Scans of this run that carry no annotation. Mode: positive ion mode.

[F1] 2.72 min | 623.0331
623.0320 / 100
540.0059 / 96
477.9904 / 58
393.9706 / 48
331.9541 / 40
455.9880 / 37
558.0171 / 36
413.9763 / 35
475.9958 / 34
289.9430 / 31
351.9610 / 31
415.9723 / 29
290.9266 / 16
329.9591 / 14
269.9380 / 14
287.9478 / 14
125.9905 / 14
541.0101 / 14
333.9502 / 13
311.9473 / 13
352.9439 / 12
274.9305 / 12
291.9396 / 12
373.9623 / 12
457.9828 / 11
395.9704 / 11
353.9562 / 11
292.9220 / 10

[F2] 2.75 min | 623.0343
540.0060 / 100
623.0316 / 97
393.9706 / 59
477.9893 / 53
558.0181 / 39
455.9905 / 39
475.9938 / 39
331.9549 / 36
413.9767 / 31
415.9729 / 30
351.9601 / 23
289.9439 / 22
290.9264 / 18
291.9393 / 17
269.9365 / 16
457.9855 / 15
125.9916 / 14
287.9474 / 13
333.9507 / 13
353.9581 / 12
274.9325 / 12
373.9646 / 11
311.9473 / 11
247.9341 / 10
248.9804 / 9
541.0068 / 9
309.9500 / 9
329.9597 / 9

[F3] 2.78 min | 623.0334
623.0319 / 100
540.0073 / 76
477.9907 / 39
393.9710 / 38
475.9930 / 30
558.0170 / 26
455.9880 / 25
331.9547 / 24
413.9772 / 20
415.9734 / 19
351.9606 / 16
289.9433 / 14
125.9913 / 12
269.9365 / 11
290.9290 / 11
311.9482 / 10
457.9850 / 9
329.9589 / 9
541.0057 / 8
333.9480 / 7
267.9418 / 7
309.9527 / 7
353.9534 / 7
391.9772 / 5
206.9676 / 5
245.9363 / 5

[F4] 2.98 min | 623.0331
623.0320 / 100
540.0063 / 82
393.9714 / 53
477.9914 / 49
475.9951 / 34
455.9874 / 28
331.9539 / 28
558.0186 / 27
413.9771 / 25
289.9428 / 23
351.9601 / 20
415.9739 / 20
125.9911 / 15
290.9292 / 14
269.9366 / 13
291.9384 / 12
329.9590 / 11
333.9515 / 11
353.9548 / 10
457.9846 / 10
541.0070 / 10
267.9445 / 10
352.9443 / 9
349.9635 / 9
373.9636 / 9
311.9466 / 8
395.9662 / 8
287.9464 / 8

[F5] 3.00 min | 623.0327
540.0075 / 100
623.0317 / 89
393.9710 / 55
477.9915 / 53
331.9542 / 42
475.9950 / 41
413.9776 / 40
455.9885 / 37
558.0161 / 33
415.9725 / 29
289.9451 / 26
351.9618 / 22
290.9272 / 19
125.9919 / 16
269.9375 / 15
457.9845 / 15
291.9392 / 15
541.0087 / 14
333.9500 / 14
353.9560 / 12
329.9598 / 11
395.9682 / 11
373.9646 / 11
274.9349 / 11
248.9814 / 10
311.9491 / 10
309.9529 / 10
267.9423 / 10

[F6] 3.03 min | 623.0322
623.0316 / 100
540.0071 / 68
393.9697 / 40
477.9890 / 36
475.9952 / 26
413.9783 / 24
455.9867 / 24
558.0165 / 23
331.9536 / 21
289.9439 / 20
415.9729 / 18
351.9601 / 17
269.9362 / 11
290.9271 / 10
541.0103 / 10
125.9917 / 10
309.9525 / 9
457.9825 / 9
353.9549 / 9
329.9595 / 8
373.9659 / 8
291.9398 / 8
274.9318 / 7
287.9473 / 6
349.9626 / 6

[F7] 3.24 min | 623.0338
623.0314 / 100
540.0070 / 88
393.9711 / 48
477.9913 / 47
331.9550 / 34
475.9936 / 32
455.9892 / 31
413.9779 / 31
558.0179 / 29
415.9744 / 25
351.9603 / 21
289.9432 / 20
353.9562 / 17
269.9388 / 17
291.9382 / 14
457.9865 / 13
125.9915 / 13
287.9497 / 11
290.9278 / 11
329.9616 / 11
373.9678 / 10
267.9416 / 9
395.9668 / 9
541.0066 / 9
248.9814 / 9
274.9322 / 8
391.9752 / 8
333.9494 / 8

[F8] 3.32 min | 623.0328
623.0308 / 100
540.0056 / 74
393.9711 / 34
477.9893 / 33
475.9942 / 30
558.0157 / 28
455.9880 / 28
413.9767 / 27
331.9528 / 24
351.9593 / 19
415.9708 / 18
289.9436 / 18
290.9269 / 12
269.9364 / 11
333.9477 / 10
541.0106 / 9
353.9555 / 9
287.9507 / 9
125.9914 / 9
311.9481 / 8
395.9683 / 8
391.9754 / 7
309.9538 / 7
457.9814 / 7
291.9388 / 7
186.9625 / 7
349.9654 / 7
373.9664 / 6

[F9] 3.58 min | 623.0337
623.0307 / 100
540.0062 / 84
477.9884 / 49
393.9713 / 49
475.9937 / 38
558.0159 / 33
413.9775 / 32
331.9546 / 29
455.9876 / 28
415.9724 / 26
351.9585 / 21
289.9430 / 17
125.9916 / 14
290.9277 / 13
269.9358 / 12
287.9468 / 11
353.9559 / 11
291.9394 / 11
333.9495 / 11
329.9585 / 10
373.9623 / 10
457.9817 / 9
311.9477 / 9

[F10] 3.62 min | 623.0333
623.0317 / 100
540.0067 / 65
393.9712 / 37
477.9892 / 37
455.9874 / 26
558.0168 / 24
331.9546 / 23
413.9786 / 22
475.9948 / 22
415.9735 / 17
289.9431 / 14
351.9606 / 13
291.9383 / 11
125.9925 / 10
269.9369 / 10
541.0067 / 10
457.9849 / 10
290.9287 / 10
311.9483 / 8
373.9638 / 8
287.9487 / 7
333.9484 / 7
186.9628 / 6
349.9641 / 6

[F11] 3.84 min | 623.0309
623.0323 / 100
540.0069 / 76
477.9902 / 42
393.9715 / 40
455.9887 / 31
475.9934 / 31
558.0175 / 26
413.9779 / 25
331.9532 / 22
415.9723 / 20
351.9607 / 18
289.9433 / 17
457.9833 / 12
291.9390 / 12
373.9642 / 11
269.9365 / 11
125.9913 / 10
541.0137 / 9
329.9592 / 8
333.9496 / 8
353.9575 / 8
290.9263 / 8
311.9482 / 7
274.9324 / 7
267.9415 / 6

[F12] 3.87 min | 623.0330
623.0313 / 100
540.0063 / 76
477.9886 / 44
393.9700 / 38
475.9935 / 37
558.0152 / 31
331.9538 / 26
455.9868 / 26
413.9756 / 24
289.9441 / 22
351.9601 / 21
415.9732 / 18
125.9911 / 16
457.9814 / 12
290.9281 / 11
291.9385 / 11
333.9500 / 11
287.9472 / 10
269.9368 / 10
329.9586 / 9
267.9405 / 9
349.9648 / 9
541.0095 / 8
352.9429 / 8
353.9568 / 8
311.9487 / 8

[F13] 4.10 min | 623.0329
623.0305 / 100
540.0065 / 71
393.9713 / 41
477.9894 / 39
475.9944 / 29
331.9547 / 25
413.9782 / 25
558.0164 / 24
455.9888 / 23
351.9606 / 20
415.9732 / 18
289.9443 / 16
269.9366 / 14
541.0100 / 10
291.9389 / 9
287.9502 / 9
290.9262 / 8
391.9768 / 7
329.9595 / 7
267.9417 / 7
125.9926 / 7
333.9508 / 7
274.9319 / 7
186.9641 / 7
288.9330 / 6
395.9661 / 6
206.9686 / 6

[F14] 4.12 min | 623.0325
623.0317 / 100
540.0071 / 75
477.9897 / 47
393.9706 / 45
475.9945 / 34
558.0169 / 27
413.9764 / 26
455.9875 / 25
415.9724 / 25
289.9439 / 24
331.9551 / 22
351.9579 / 12
333.9474 / 11
274.9312 / 11
290.9274 / 10
329.9570 / 10
373.9640 / 10
291.9391 / 10
287.9495 / 10
125.9911 / 10
309.9535 / 9
267.9411 / 8
311.9455 / 7
292.9240 / 7

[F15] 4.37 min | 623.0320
623.0317 / 100
540.0061 / 80
477.9897 / 40
393.9704 / 39
475.9951 / 33
455.9887 / 28
331.9539 / 27
558.0181 / 26
415.9733 / 25
413.9774 / 25
289.9430 / 18
351.9603 / 16
287.9486 / 12
290.9269 / 11
125.9916 / 11
291.9395 / 11
311.9459 / 11
329.9578 / 11
457.9829 / 10
333.9480 / 10
267.9427 / 8
269.9380 / 8
186.9631 / 7

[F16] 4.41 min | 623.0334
623.0327 / 100
540.0052 / 77
393.9710 / 42
475.9951 / 35
477.9897 / 34
558.0172 / 31
455.9879 / 27
331.9547 / 25
413.9772 / 22
289.9436 / 20
415.9722 / 19
351.9588 / 17
125.9909 / 12
291.9385 / 12
269.9366 / 11
457.9815 / 11
290.9290 / 11
353.9555 / 10
329.9583 / 10
541.0097 / 9
373.9624 / 9
333.9500 / 9
309.9518 / 8
274.9309 / 7

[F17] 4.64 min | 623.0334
623.0316 / 100
540.0059 / 81
393.9707 / 56
477.9897 / 50
475.9938 / 39
413.9775 / 38
455.9873 / 33
415.9733 / 29
558.0188 / 28
331.9535 / 25
351.9610 / 22
289.9429 / 21
269.9370 / 18
125.9909 / 17
373.9649 / 15
457.9861 / 14
541.0107 / 13
290.9288 / 12
291.9384 / 12
353.9575 / 11
311.9467 / 10
186.9636 / 10
329.9584 / 9
204.9726 / 8

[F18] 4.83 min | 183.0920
183.0915 / 100
115.0543 / 14

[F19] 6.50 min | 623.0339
623.0315 / 100
540.0076 / 83
477.9895 / 43
393.9711 / 42
475.9934 / 39
331.9551 / 34
558.0177 / 29
201.1021 / 26
455.9888 / 22
415.9734 / 22
413.9777 / 22
289.9433 / 21
351.9601 / 20
125.9916 / 17
86.0964 / 16
269.9364 / 13
352.9467 / 13
329.9575 / 10

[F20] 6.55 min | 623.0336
623.0323 / 100
540.0055 / 73
477.9898 / 45
393.9720 / 43
455.9874 / 36
475.9943 / 30
331.9543 / 29
413.9765 / 26
558.0149 / 24
415.9731 / 23
289.9441 / 22
351.9603 / 21
86.0961 / 18
269.9365 / 16
353.9553 / 14
287.9465 / 14
291.9396 / 13
186.9631 / 10
125.9928 / 10
333.9509 / 10
329.9577 / 8

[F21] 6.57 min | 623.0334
623.0330 / 100
540.0056 / 66
477.9903 / 38
393.9706 / 35
475.9925 / 32
558.0161 / 31
331.9558 / 25
413.9756 / 25
455.9883 / 24
415.9732 / 17
289.9430 / 17
351.9610 / 17
125.9912 / 15
86.0970 / 13
373.9657 / 11
290.9306 / 11
287.9470 / 10
269.9363 / 9
457.9839 / 9
329.9584 / 9
311.9486 / 8

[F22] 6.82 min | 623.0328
623.0330 / 100
540.0068 / 83
393.9712 / 42
477.9911 / 40
558.0173 / 35
331.9554 / 29
455.9896 / 28
475.9921 / 27
413.9768 / 22
415.9719 / 19
289.9449 / 18
351.9627 / 17
291.9382 / 12
86.0965 / 12
457.9839 / 12
125.9909 / 11
269.9380 / 11
290.9279 / 10
333.9487 / 10
395.9652 / 10
287.9490 / 9
353.9558 / 9
311.9492 / 8
70.0640 / 7
391.9759 / 7

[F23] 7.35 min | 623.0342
623.0309 / 100
540.0063 / 74
393.9715 / 51
477.9893 / 49
331.9542 / 32
475.9956 / 31
558.0155 / 27
455.9880 / 26
415.9716 / 24
413.9767 / 23
351.9604 / 22
289.9422 / 17
269.9360 / 13
125.9909 / 12
267.9439 / 11
373.9653 / 10
290.9265 / 10
333.9488 / 9
248.9794 / 9
86.0963 / 8
353.9551 / 8

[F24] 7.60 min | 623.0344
623.0316 / 100
540.0059 / 72
477.9912 / 43
393.9711 / 43
475.9940 / 33
331.9539 / 29
558.0183 / 28
413.9760 / 28
455.9870 / 28
351.9623 / 19
289.9435 / 17
415.9719 / 16
269.9378 / 14
86.0958 / 13
291.9399 / 13
373.9640 / 12
541.0081 / 12
457.9827 / 11
311.9470 / 11
125.9915 / 10
353.9549 / 9
120.0797 / 9

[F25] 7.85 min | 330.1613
330.1601 / 100
282.1024 / 15
144.0446 / 12
299.1395 / 10
286.1319 / 9
144.0800 / 9
283.1081 / 8
298.1389 / 7
86.0973 / 7
328.1109 / 6
169.0759 / 6
84.0805 / 5

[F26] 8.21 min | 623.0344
623.0316 / 100
540.0069 / 87
393.9710 / 61
477.9908 / 53
331.9551 / 42
475.9934 / 37
413.9764 / 32
558.0184 / 32
455.9886 / 32
351.9626 / 30
415.9719 / 28
289.9427 / 20
86.0971 / 15
269.9386 / 14
373.9632 / 14
125.9921 / 14
291.9396 / 14
247.9335 / 13
333.9487 / 13
287.9462 / 12
290.9271 / 10
292.9207 / 9

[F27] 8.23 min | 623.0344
623.0332 / 100
540.0084 / 69
477.9907 / 45
393.9711 / 43
455.9885 / 32
475.9957 / 31
558.0157 / 24
331.9552 / 23
413.9768 / 20
289.9432 / 18
351.9626 / 16
415.9739 / 14
291.9420 / 14
541.0109 / 13
125.9920 / 13
290.9296 / 11
457.9835 / 10
373.9633 / 10
329.9579 / 10
269.9370 / 10
186.9640 / 9
274.9314 / 8
86.0960 / 7

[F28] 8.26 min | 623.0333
623.0323 / 100
540.0061 / 98
393.9703 / 65
477.9895 / 54
475.9930 / 52
558.0164 / 41
455.9866 / 33
331.9542 / 31
415.9727 / 31
413.9793 / 22
351.9608 / 20
269.9362 / 16
289.9434 / 14
311.9494 / 14
541.0102 / 13
329.9580 / 13
274.9319 / 12
125.9923 / 10

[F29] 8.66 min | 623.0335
623.0320 / 100
540.0076 / 83
477.9900 / 42
393.9718 / 39
475.9974 / 34
455.9872 / 33
331.9538 / 25
558.0168 / 24
413.9773 / 24
351.9602 / 20
415.9720 / 18
125.9912 / 14
289.9445 / 13
290.9277 / 12
269.9366 / 11
373.9648 / 11
457.9848 / 10
287.9479 / 10
274.9318 / 10
329.9586 / 9

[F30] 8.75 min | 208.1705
169.0761 / 100
193.0760 / 86
167.0610 / 22
115.0548 / 9
140.0509 / 8
166.0652 / 7

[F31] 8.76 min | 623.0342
623.0308 / 100
540.0065 / 79
477.9903 / 47
393.9726 / 44
475.9925 / 30
331.9550 / 28
558.0156 / 26
413.9772 / 23
455.9891 / 23
415.9733 / 18
269.9373 / 16
351.9595 / 16
541.0065 / 14
289.9437 / 13
125.9909 / 12
290.9267 / 12

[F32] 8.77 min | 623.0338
623.0307 / 100
540.0071 / 66
393.9719 / 37
477.9897 / 31
475.9922 / 28
455.9872 / 28
413.9762 / 26
558.0159 / 26
331.9542 / 18
415.9738 / 17
289.9438 / 17
351.9611 / 15
125.9920 / 14
290.9271 / 12
311.9501 / 11
269.9391 / 11
291.9401 / 10
86.0961 / 9
267.9411 / 7

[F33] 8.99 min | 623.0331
623.0317 / 100
540.0067 / 79
477.9902 / 43
393.9691 / 38
475.9953 / 36
558.0160 / 33
455.9881 / 27
289.9452 / 27
413.9760 / 26
331.9550 / 24
415.9725 / 23
351.9592 / 20
125.9915 / 16
269.9370 / 15
353.9563 / 13
287.9480 / 11
333.9510 / 11
290.9280 / 9

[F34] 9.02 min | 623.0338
623.0314 / 100
540.0070 / 69
393.9719 / 38
477.9898 / 37
413.9770 / 26
331.9548 / 25
455.9862 / 25
475.9924 / 24
558.0170 / 22
351.9596 / 18
415.9724 / 18
125.9914 / 13
269.9368 / 13
287.9469 / 11
289.9426 / 10
333.9490 / 9
329.9575 / 8

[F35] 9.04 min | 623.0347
540.0053 / 100
623.0309 / 96
393.9708 / 69
477.9906 / 59
331.9550 / 50
475.9957 / 46
455.9894 / 43
558.0176 / 37
413.9776 / 36
351.9609 / 34
415.9720 / 30
289.9430 / 25
291.9400 / 21
290.9268 / 20
125.9912 / 19
333.9493 / 18
311.9460 / 17
269.9383 / 16
86.0965 / 15
353.9570 / 14
395.9716 / 13
287.9475 / 13
309.9509 / 13
457.9823 / 13
541.0084 / 12
329.9575 / 12
352.9442 / 11
267.9420 / 11

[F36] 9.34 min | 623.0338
623.0312 / 100
540.0062 / 79
393.9719 / 44
477.9894 / 44
475.9951 / 39
455.9871 / 31
331.9548 / 31
558.0182 / 28
351.9601 / 22
413.9787 / 22
415.9729 / 19
289.9435 / 16
125.9918 / 14
269.9352 / 13
291.9403 / 12
287.9458 / 11
290.9278 / 10
541.0107 / 9
333.9493 / 9
457.9817 / 9
353.9558 / 9
274.9318 / 9
352.9438 / 8
373.9647 / 7
86.0962 / 7
349.9629 / 7

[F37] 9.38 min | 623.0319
623.0307 / 100
540.0055 / 79
393.9712 / 50
477.9916 / 38
475.9934 / 35
558.0178 / 35
413.9765 / 27
331.9533 / 25
455.9878 / 23
415.9739 / 19
289.9416 / 17
125.9910 / 13
351.9608 / 13
269.9410 / 13
457.9846 / 10
186.9623 / 9
311.9498 / 9

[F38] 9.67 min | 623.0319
623.0302 / 100
540.0068 / 69
393.9692 / 45
477.9890 / 41
331.9542 / 29
475.9942 / 25
413.9779 / 23
558.0170 / 21
351.9618 / 21
455.9913 / 21
415.9738 / 16
269.9389 / 16
289.9423 / 15
353.9569 / 15
290.9279 / 14
125.9909 / 14
287.9478 / 12
541.0092 / 11
291.9407 / 11
333.9504 / 10

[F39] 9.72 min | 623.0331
623.0314 / 100
540.0060 / 69
477.9900 / 39
393.9713 / 35
475.9935 / 30
331.9543 / 28
455.9890 / 23
558.0173 / 23
413.9752 / 21
415.9743 / 19
351.9597 / 15
289.9424 / 14
269.9369 / 12
395.9689 / 11
309.9529 / 10
353.9566 / 10
457.9832 / 9
287.9484 / 9
274.9310 / 9
290.9265 / 9
541.0094 / 8
291.9388 / 8
186.9620 / 7

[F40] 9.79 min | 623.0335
623.0320 / 100
540.0071 / 69
477.9900 / 42
393.9710 / 41
475.9920 / 28
455.9867 / 24
331.9541 / 21
289.9435 / 20
558.0156 / 20
415.9758 / 19
413.9759 / 19
351.9616 / 16
125.9911 / 12
291.9405 / 12
290.9263 / 12
329.9588 / 10
274.9336 / 9

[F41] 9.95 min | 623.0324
623.0315 / 100
540.0070 / 75
393.9713 / 46
477.9895 / 43
475.9940 / 32
331.9540 / 28
558.0153 / 28
455.9876 / 27
415.9729 / 23
413.9769 / 23
351.9601 / 22
289.9437 / 20
290.9271 / 16
269.9381 / 14
329.9593 / 11
274.9318 / 10
297.2412 / 10
125.9908 / 10
291.9382 / 10
353.9566 / 10
333.9517 / 9
541.0096 / 9

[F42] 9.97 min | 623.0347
623.0304 / 100
540.0060 / 70
393.9710 / 36
477.9894 / 33
455.9863 / 28
475.9937 / 28
331.9550 / 23
413.9773 / 22
558.0159 / 21
415.9735 / 21
289.9428 / 18
351.9595 / 15
269.9352 / 13
125.9922 / 10
309.9503 / 10
353.9567 / 9
290.9296 / 9
291.9385 / 9
395.9686 / 9
329.9578 / 9
373.9651 / 9
311.9457 / 8
299.2574 / 7
267.9406 / 7
287.9462 / 7
292.9204 / 6

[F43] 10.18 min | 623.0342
623.0319 / 100
540.0052 / 78
297.2417 / 57
393.9699 / 42
477.9871 / 41
475.9940 / 35
331.9535 / 34
413.9767 / 32
455.9854 / 28
558.0173 / 27
155.0100 / 22
415.9720 / 20
289.9436 / 19
351.9578 / 16
125.9917 / 16
290.9302 / 15
269.9361 / 13
287.9483 / 11
298.2457 / 10

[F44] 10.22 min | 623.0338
623.0312 / 100
540.0062 / 78
393.9701 / 44
477.9883 / 39
331.9547 / 32
455.9877 / 31
475.9931 / 31
558.0184 / 29
413.9772 / 25
351.9614 / 22
415.9748 / 21
297.2434 / 19
289.9436 / 17
290.9290 / 16
125.9920 / 15
269.9385 / 15
333.9473 / 12
247.9322 / 12
291.9399 / 12
541.0084 / 11

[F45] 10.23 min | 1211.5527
1211.5481 / 100
606.2802 / 80
311.2591 / 59
434.2674 / 46
465.2615 / 34
447.2500 / 31
607.2825 / 20
312.2611 / 13
142.0264 / 11
435.2713 / 11
466.2652 / 9
391.2238 / 8
448.2536 / 5
608.2875 / 5
237.2223 / 4

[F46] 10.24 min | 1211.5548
311.2582 / 100
1211.5496 / 57
434.2665 / 31
447.2511 / 29
606.2797 / 25
312.2607 / 20
391.2239 / 16
465.2604 / 13
142.0261 / 10
155.0105 / 8
237.2217 / 7
435.2711 / 7
607.2805 / 7
229.0470 / 5
448.2552 / 5
370.0635 / 3
466.2662 / 3

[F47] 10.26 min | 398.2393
398.2413 / 100
257.2109 / 11
258.2144 / 2
226.2160 / 2
380.2214 / 2

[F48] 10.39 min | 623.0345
623.0303 / 100
540.0074 / 75
393.9708 / 42
477.9893 / 41
455.9855 / 30
475.9929 / 29
558.0149 / 27
413.9767 / 27
331.9537 / 23
415.9720 / 19
289.9427 / 16
269.9374 / 13
125.9910 / 13
351.9610 / 11
457.9829 / 11
291.9381 / 11
311.9452 / 10
290.9271 / 10
329.9602 / 8
333.9494 / 8
267.9403 / 7

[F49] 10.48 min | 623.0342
623.0313 / 100
540.0068 / 73
477.9883 / 42
475.9923 / 35
393.9712 / 35
413.9780 / 29
455.9884 / 27
558.0170 / 27
331.9548 / 26
289.9433 / 21
351.9595 / 21
415.9739 / 19
125.9912 / 14
269.9361 / 14
395.9668 / 13
291.9376 / 12
267.9415 / 11
287.9477 / 11
290.9279 / 10
329.9583 / 9
191.9565 / 8

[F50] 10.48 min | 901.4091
901.4058 / 100
412.1043 / 22
503.1311 / 9
624.2821 / 9
440.0996 / 9
485.1183 / 8
899.4102 / 6
413.1068 / 3
711.3090 / 3
625.2868 / 3
241.0278 / 3
596.2845 / 3
398.0878 / 2
486.1219 / 2
112.0757 / 2
199.0184 / 2

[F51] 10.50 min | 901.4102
901.4059 / 100
412.1036 / 18
440.0994 / 11
624.2815 / 10
503.1306 / 9
485.1194 / 8
899.4110 / 6
711.3156 / 4
596.2858 / 4
625.2847 / 4
398.0898 / 3
413.1061 / 3
199.0170 / 2
441.1010 / 2
504.1342 / 2
183.0208 / 2
112.0736 / 1

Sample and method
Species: Vibrio coralliilyticus
MS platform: impact II
Study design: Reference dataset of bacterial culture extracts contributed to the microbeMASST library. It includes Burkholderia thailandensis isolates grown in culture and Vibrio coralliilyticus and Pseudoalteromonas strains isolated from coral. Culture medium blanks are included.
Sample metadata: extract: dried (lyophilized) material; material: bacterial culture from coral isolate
